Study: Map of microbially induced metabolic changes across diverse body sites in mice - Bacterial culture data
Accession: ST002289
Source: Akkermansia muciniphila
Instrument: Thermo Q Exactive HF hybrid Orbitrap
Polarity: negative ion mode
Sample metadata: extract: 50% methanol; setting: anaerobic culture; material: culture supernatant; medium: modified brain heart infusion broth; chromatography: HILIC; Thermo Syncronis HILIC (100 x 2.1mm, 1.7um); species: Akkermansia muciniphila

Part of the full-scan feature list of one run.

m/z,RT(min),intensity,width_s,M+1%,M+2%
497.140,7.03,2.1e4,3,-,-
484.985,7.03,1.6e4,4,-,-
556.174,7.03,1.5e4,4,-,-
626.978,7.03,1.5e4,4,-,-
465.001,7.03,1.5e4,5,-,-
552.972,7.03,1.3e4,5,-,-
331.024,7.03,1.3e4,5,-,-
409.309,7.03,1.2e4,29,-,-
694.965,7.03,1.1e4,4,-,-
491.004,7.04,3.7e4,5,19,-
429.152,7.04,2.9e4,4,-,-
416.998,7.04,2.2e4,4,-,-
488.187,7.04,2.2e4,5,17,-
225.063,7.04,2.0e4,5,-,-
397.014,7.04,1.7e4,5,-,-
678.992,7.04,1.4e4,5,-,-
565.127,7.04,1.2e4,3,-,-
116.050,7.04,1.2e4,4,-,-
263.037,7.04,1.1e4,5,-,-
532.988,7.04,1.0e4,3,-,-
112.993,7.05,1.8e4,7,-,-
112.995,7.05,1.6e4,9,-,-
112.978,7.05,1.4e4,6,-,-
478.850,7.05,1.2e4,21,-,-
331.103,7.06,4.8e4,18,-,-
482.051,7.06,1.8e4,31,-,-
112.665,7.06,1.2e4,12,-,-
113.307,7.06,1.0e4,20,-,-
249.807,7.07,4.1e4,6,-,-
352.085,7.07,3.5e4,34,-,-
376.186,7.07,2.2e4,7,-,-
471.280,7.07,2.0e4,4,-,-
113.989,7.07,1.6e4,25,-,-
569.255,7.07,1.3e4,9,-,-
75.008,7.07,1.0e4,13,-,-
112.995,7.08,1.6e4,5,-,-
331.106,7.11,9.1e4,18,-,-
192.928,7.11,3.6e4,15,-,-
112.978,7.11,2.1e4,3,-,-
288.122,7.11,1.4e4,4,-,-
372.212,7.11,1.3e4,5,-,-
419.992,7.12,6.8e4,5,13,-
293.973,7.12,6.5e4,6,8,7
319.075,7.12,5.3e4,5,12,-
232.004,7.12,4.7e4,5,-,-
401.196,7.12,4.5e4,4,15,-
487.979,7.12,3.8e4,5,-,-
367.978,7.12,3.8e4,5,-,-
361.960,7.12,2.7e4,6,-,-
299.991,7.12,2.3e4,6,-,-
435.965,7.12,2.3e4,5,-,-
206.001,7.12,2.2e4,5,-,-
555.966,7.12,2.1e4,4,-,-
397.018,7.12,1.9e4,6,-,-
112.975,7.12,1.8e4,5,-,-
503.953,7.12,1.8e4,6,-,-
345.119,7.12,1.7e4,3,-,-
429.216,7.12,1.7e4,10,-,-
356.138,7.12,1.4e4,5,-,-
497.934,7.12,1.3e4,6,-,-
387.062,7.12,1.1e4,4,-,-
341.975,7.12,1.0e4,5,-,-
571.940,7.12,1.0e4,5,-,-
259.918,7.12,9.7e3,18,-,-
299.113,7.13,5.0e4,4,-,-
429.947,7.13,2.0e4,5,-,-
112.977,7.13,1.4e4,8,-,-
188.035,7.13,9.8e3,6,-,-
400.086,7.14,1.7e4,50,-,-
112.963,7.16,8.3e4,7,-,-
318.148,7.17,2.2e4,9,-,-
248.079,7.17,1.1e4,6,-,-
364.186,7.19,2.1e4,8,19,-
239.103,7.19,1.6e4,5,-,-
112.993,7.20,1.4e4,11,-,-
113.007,7.21,8.1e4,3,-,-
192.928,7.21,4.0e4,6,-,-
260.915,7.21,1.6e4,29,-,-
328.902,7.21,1.4e4,27,-,-
194.891,7.21,1.2e4,42,-,-
112.995,7.21,1.2e4,6,-,-
256.919,7.21,1.1e4,31,-,-
182.873,7.21,1.0e4,13,-,-
399.090,7.22,1.5e4,34,38,-
551.317,7.22,1.2e4,21,-,-
102.948,7.23,9.7e4,23,3,-
331.103,7.23,7.2e4,4,-,-
112.963,7.23,6.8e4,6,-,-
261.123,7.23,3.3e4,4,13,-
286.103,7.23,9.9e3,5,-,-
249.807,7.25,7.4e4,13,-,-
105.989,7.25,6.6e4,67,-,-
188.932,7.25,5.0e4,42,-,-
316.186,7.25,4.3e4,7,17,-
351.040,7.25,4.2e4,7,10,-
144.943,7.25,3.3e4,41,-,-
414.064,7.25,2.8e4,42,13,-
180.875,7.25,2.3e4,16,-,-
191.928,7.25,1.8e4,40,-,-
185.056,7.25,1.6e4,7,-,-
419.028,7.25,1.6e4,7,-,-
305.035,7.25,1.5e4,6,-,-
299.027,7.25,1.2e4,6,-,-
320.160,7.25,1.0e4,4,-,-
487.015,7.25,9.3e3,4,-,-
402.116,7.26,2.4e4,4,-,-
85.999,7.26,1.4e4,49,-,-
392.181,7.26,9.9e3,4,-,-
113.007,7.27,6.7e4,5,-,-
277.118,7.28,1.4e4,11,-,-
521.184,7.30,3.1e4,7,23,-
391.197,7.30,1.6e4,3,-,-
430.027,7.30,1.3e4,27,-,-
599.317,7.30,9.2e3,8,-,-
192.928,7.31,4.0e4,6,-,-
105.960,7.31,4.0e4,44,-,-
311.048,7.31,3.7e4,5,11,-
318.736,7.31,2.7e4,20,-,-
431.228,7.31,2.0e4,7,31,-
333.030,7.31,2.0e4,5,-,-
358.197,7.32,4.9e4,7,18,-
354.163,7.32,3.2e4,6,14,-
372.212,7.32,2.9e4,5,17,-
226.799,7.32,2.9e4,16,-,-
357.213,7.32,1.3e4,8,-,-
265.043,7.32,1.1e4,5,-,-
380.178,7.32,9.6e3,5,-,-
113.007,7.33,5.1e4,3,-,-
300.134,7.33,2.0e4,5,-,-
138.019,7.35,9.6e3,75,-,-
161.045,7.37,4.1e4,19,-,-
299.121,7.37,3.0e4,8,12,-
378.165,7.37,1.1e4,5,-,-
112.963,7.38,4.5e4,17,-,-
333.074,7.38,2.8e4,5,-,-
146.082,7.38,2.3e4,5,-,-
320.032,7.38,1.7e4,5,-,-
272.160,7.38,1.5e4,6,-,-
303.166,7.38,1.1e4,5,-,-
397.975,7.38,1.0e4,6,-,-
84.990,7.40,7.8e4,24,-,-
279.134,7.40,5.7e4,5,13,-
255.131,7.40,4.7e4,5,14,-
303.095,7.40,3.9e4,5,17,-
329.988,7.40,2.2e4,5,-,-
252.045,7.40,2.2e4,5,-,-
286.956,7.40,9.7e3,7,-,-
383.121,7.41,6.2e4,4,19,-
384.027,7.41,5.3e4,5,12,-
465.171,7.41,5.2e4,5,16,-
332.014,7.41,4.8e4,5,11,-
325.995,7.41,4.3e4,5,13,9
455.100,7.41,3.6e4,18,19,-
238.024,7.41,2.4e4,5,-,-
202.048,7.41,2.1e4,5,-,-
156.063,7.41,1.8e4,8,-,-
400.001,7.41,1.8e4,5,-,-
452.014,7.41,1.7e4,5,-,-
533.158,7.41,1.7e4,5,-,-
142.981,7.41,1.6e4,7,-,-
289.955,7.41,1.5e4,6,-,-
348.158,7.41,1.4e4,9,-,-
228.084,7.41,1.3e4,8,-,-
451.108,7.41,1.2e4,3,-,-
397.068,7.41,1.2e4,4,-,-
347.121,7.41,1.1e4,5,-,-
283.957,7.41,1.1e4,7,-,-
119.975,7.41,1.1e4,16,-,-
306.011,7.41,1.0e4,5,-,-
274.118,7.41,9.5e3,5,-,-
341.107,7.42,5.9e4,16,11,-
270.035,7.42,2.0e4,5,-,-
153.031,7.42,1.6e4,3,-,-
103.003,7.42,1.3e4,21,-,-
83.025,7.42,1.2e4,57,-,-
287.955,7.42,1.0e4,6,-,-
560.273,7.42,9.7e3,11,-,-
333.103,7.42,9.4e3,29,-,-
320.160,7.43,8.6e4,5,18,-
112.963,7.43,1.9e4,5,-,-
347.977,7.43,1.2e4,5,-,-
388.147,7.43,1.2e4,5,-,-
140.985,7.45,1.4e4,48,-,-
135.970,7.46,4.3e4,69,-,-
398.189,7.46,1.8e4,10,23,-
184.072,7.46,1.7e4,5,-,-
286.103,7.46,1.5e4,5,-,-
350.170,7.47,1.8e4,5,15,-
595.271,7.48,2.3e4,6,24,-
587.266,7.48,1.7e4,5,29,-
545.280,7.48,1.2e4,8,30,-
749.348,7.50,3.0e4,23,-,-
358.197,7.50,2.5e4,10,22,-
265.118,7.51,7.1e4,5,13,-
192.928,7.51,3.7e4,5,-,-
153.031,7.51,2.3e4,3,-,-
144.977,7.51,1.1e4,29,-,-
469.115,7.51,9.6e3,6,-,-
401.128,7.52,9.0e4,5,16,-
98.971,7.52,3.9e4,25,-,-
331.205,7.52,2.8e4,8,-,-
213.123,7.52,2.6e4,14,10,-
245.095,7.52,2.1e4,6,-,-
457.192,7.52,9.8e3,6,25,-
111.020,7.53,3.2e4,5,-,-
373.004,7.55,5.4e4,3,-,-
372.212,7.55,2.6e4,8,22,-
304.132,7.55,2.0e4,5,-,-
112.962,7.55,1.8e4,11,-,-
166.053,7.56,8.5e4,71,5,5
284.098,7.56,4.5e4,60,-,-
332.107,7.56,1.9e4,51,13,-
332.099,7.57,9.7e4,53,-,-
328.044,7.57,9.1e4,4,11,-
316.737,7.57,7.1e4,14,-,-
291.145,7.57,3.4e4,4,-,-
392.181,7.57,3.3e4,5,-,-
337.150,7.57,2.8e4,4,-,-
210.124,7.57,2.2e4,4,-,-
298.176,7.57,1.1e4,5,-,-
396.031,7.59,1.4e4,4,-,-
112.992,7.59,9.3e3,7,-,-
123.911,7.60,1.1e4,26,-,-
249.807,7.61,5.7e4,13,-,-
193.072,7.61,3.2e4,5,-,-
113.008,7.61,3.0e4,4,-,-
488.059,7.61,1.2e4,10,-,-
210.087,7.62,4.8e4,4,11,-
112.964,7.62,1.8e4,4,-,-
429.233,7.62,1.5e4,4,-,-
384.933,7.64,7.7e4,11,7,2
265.118,7.64,6.5e4,5,16,-
113.007,7.64,6.0e4,10,-,-
452.921,7.64,3.8e4,11,9,-
344.181,7.64,3.2e4,5,16,-
409.244,7.64,1.4e4,8,18,-
468.894,7.64,1.4e4,13,-,-
112.993,7.64,1.1e4,5,-,-
536.882,7.64,9.9e3,12,-,-
333.105,7.64,9.4e3,3,-,-
523.250,7.65,7.3e4,6,23,-
112.963,7.65,6.6e4,8,-,-
272.160,7.65,4.8e4,5,13,-
332.920,7.65,3.8e4,13,6,-
628.261,7.65,2.7e4,5,30,-
520.908,7.65,2.1e4,10,-,-
400.907,7.65,1.9e4,14,-,-
470.223,7.65,1.5e4,7,18,-
181.976,7.65,1.3e4,12,-,-
588.895,7.65,1.3e4,9,-,-
112.977,7.65,1.1e4,6,-,-
621.215,7.65,1.1e4,11,-,-
611.265,7.65,1.0e4,3,-,-
591.237,7.65,1.0e4,7,-,-
343.197,7.65,9.9e3,5,-,-
516.247,7.66,5.9e4,6,25,-
184.072,7.66,2.3e4,8,-,-
112.963,7.66,2.0e4,5,-,-
123.911,7.66,1.3e4,4,-,-
112.993,7.66,1.3e4,4,-,-
112.975,7.66,1.0e4,5,-,-
553.228,7.67,6.3e4,14,32,-
113.007,7.67,5.6e4,5,-,-
257.077,7.67,4.6e4,5,12,-
114.055,7.67,2.6e4,5,-,-
182.043,7.67,2.3e4,4,-,-
586.285,7.67,1.8e4,5,24,-
259.985,7.67,1.2e4,5,-,-
226.130,7.70,2.9e4,4,-,-
357.213,7.70,2.5e4,5,16,-
302.171,7.70,2.3e4,5,12,-
401.239,7.70,1.3e4,5,-,-
629.328,7.70,1.0e4,6,-,-
323.082,7.71,2.5e4,5,-,-
387.223,7.71,1.2e4,10,-,-
274.118,7.72,3.0e4,4,18,-
219.080,7.74,6.3e4,4,-,-
156.077,7.74,5.4e4,4,-,-
657.323,7.74,2.7e4,16,39,-
447.223,7.74,1.4e4,7,21,-
123.911,7.74,1.3e4,5,-,-
359.132,7.74,1.2e4,5,-,-
371.228,7.74,1.1e4,8,-,-
283.053,7.74,1.0e4,4,-,-
618.258,7.74,9.6e3,8,-,-
215.066,7.75,6.2e4,5,8,-
289.079,7.75,5.2e4,4,-,-
284.160,7.75,5.1e4,5,14,-
470.187,7.75,3.0e4,5,23,-
461.271,7.75,2.0e4,4,-,-
112.963,7.76,4.6e4,5,-,-
113.008,7.76,4.2e4,5,-,-
243.061,7.76,4.1e4,5,8,-
228.098,7.76,2.6e4,5,-,-
588.195,7.76,2.4e4,4,29,-
312.116,7.76,2.1e4,4,-,-
328.186,7.76,2.0e4,5,-,-
193.072,7.76,1.4e4,5,-,-
353.092,7.76,1.4e4,7,-,-
237.098,7.76,1.3e4,5,-,-
277.118,7.78,7.8e4,4,16,-
299.121,7.78,6.7e4,8,13,-
309.132,7.78,2.6e4,5,16,27
358.171,7.78,2.0e4,5,-,-
363.187,7.78,1.9e4,5,14,-
243.145,7.78,1.6e4,5,-,-
474.208,7.78,1.3e4,5,-,-
401.067,7.78,1.3e4,5,-,-
523.213,7.78,1.2e4,6,26,-
345.105,7.78,1.2e4,4,-,-
332.138,7.78,1.1e4,5,-,-
505.297,7.78,1.0e4,3,-,-
286.109,7.78,9.2e3,8,-,-
408.176,7.79,9.6e3,5,-,-
251.102,7.80,9.5e4,5,11,-
258.144,7.80,6.6e4,5,-,-
363.177,7.80,6.0e4,4,15,-
358.197,7.80,5.3e4,5,19,-
112.963,7.80,4.0e4,11,-,-
409.182,7.80,2.5e4,4,16,-
272.160,7.80,2.2e4,5,-,-
123.911,7.80,1.7e4,4,-,-
326.132,7.80,1.0e4,3,-,-
615.312,7.81,1.7e4,6,35,-
511.215,7.81,1.5e4,5,35,-
373.207,7.81,1.2e4,12,-,-
285.105,7.83,8.3e4,8,-,-
113.007,7.83,4.4e4,15,-,-
278.113,7.83,2.7e4,4,-,-
304.129,7.83,1.5e4,5,-,-
495.187,7.84,6.8e4,5,24,-
287.067,7.84,6.2e4,4,8,-
357.213,7.84,1.9e4,4,-,-
366.163,7.84,1.8e4,4,-,-
173.092,7.84,1.8e4,5,-,-
319.090,7.84,1.4e4,6,-,-
563.174,7.84,1.1e4,5,-,-
323.082,7.85,3.1e4,4,-,-
383.228,7.85,1.6e4,17,19,-
384.173,7.85,1.5e4,4,-,-
215.103,7.85,1.4e4,8,-,-
188.105,7.85,1.4e4,4,-,-
143.118,7.85,1.3e4,4,-,-
271.069,7.85,1.3e4,5,-,-
358.124,7.85,1.2e4,5,-,-
461.271,7.85,1.1e4,5,-,-
341.107,7.86,2.9e4,9,14,-
455.100,7.86,2.3e4,6,15,-
314.134,7.86,1.7e4,6,-,-
279.097,7.88,4.0e4,4,-,-
113.007,7.88,1.6e4,8,-,-
363.187,7.88,1.2e4,4,-,-
540.228,7.88,1.2e4,4,-,-
260.103,7.88,9.8e3,3,-,-
415.218,7.89,1.7e4,6,-,-
226.801,7.90,5.3e4,14,-,-
121.913,7.90,4.2e4,27,-,-
401.128,7.90,3.4e4,10,-,-
123.911,7.90,1.8e4,6,-,-
336.155,7.90,1.2e4,5,-,-
316.132,7.90,1.1e4,5,-,-
277.118,7.90,1.0e4,4,-,-
315.166,7.90,1.0e4,4,-,-
249.090,7.91,7.9e4,4,10,-
643.310,7.91,4.6e4,5,35,-
281.110,7.91,3.8e4,3,-,-
317.077,7.91,1.1e4,4,-,-
531.258,7.91,9.9e3,3,-,-
329.181,7.91,9.7e3,3,-,-
316.113,7.93,2.2e4,4,-,-
292.129,7.93,2.0e4,3,-,-
356.181,7.93,1.9e4,5,-,-
486.255,7.93,1.3e4,4,-,-
512.270,7.94,6.3e4,5,24,-
324.080,7.94,2.8e4,5,-,-
98.906,7.94,2.0e4,17,-,-
136.861,7.94,1.7e4,11,-,-
408.176,7.94,1.3e4,3,-,-
273.087,7.94,1.2e4,5,-,-
327.129,7.94,1.2e4,4,-,-
421.207,7.94,9.4e3,3,-,-
293.113,7.95,7.5e4,4,14,-
343.197,7.95,2.0e4,4,-,-
644.339,7.95,1.4e4,5,47,-
346.142,7.95,1.2e4,5,-,-
444.244,7.95,9.8e3,6,-,-
302.171,7.96,9.4e4,4,14,-
134.865,7.96,7.7e4,14,-,-
270.145,7.96,4.1e4,4,12,-
228.797,7.96,2.1e4,15,-,-
341.181,7.96,1.6e4,14,-,-
319.090,7.96,1.3e4,5,-,-
715.276,7.96,1.2e4,2,-,-
326.132,7.96,1.2e4,3,-,-
576.232,7.96,9.5e3,3,-,-
400.218,7.98,6.0e4,3,12,-
136.862,7.98,5.5e4,13,-,-
206.102,7.98,3.7e4,6,9,-
468.280,7.98,3.0e4,8,24,-
260.103,7.98,2.4e4,3,-,-
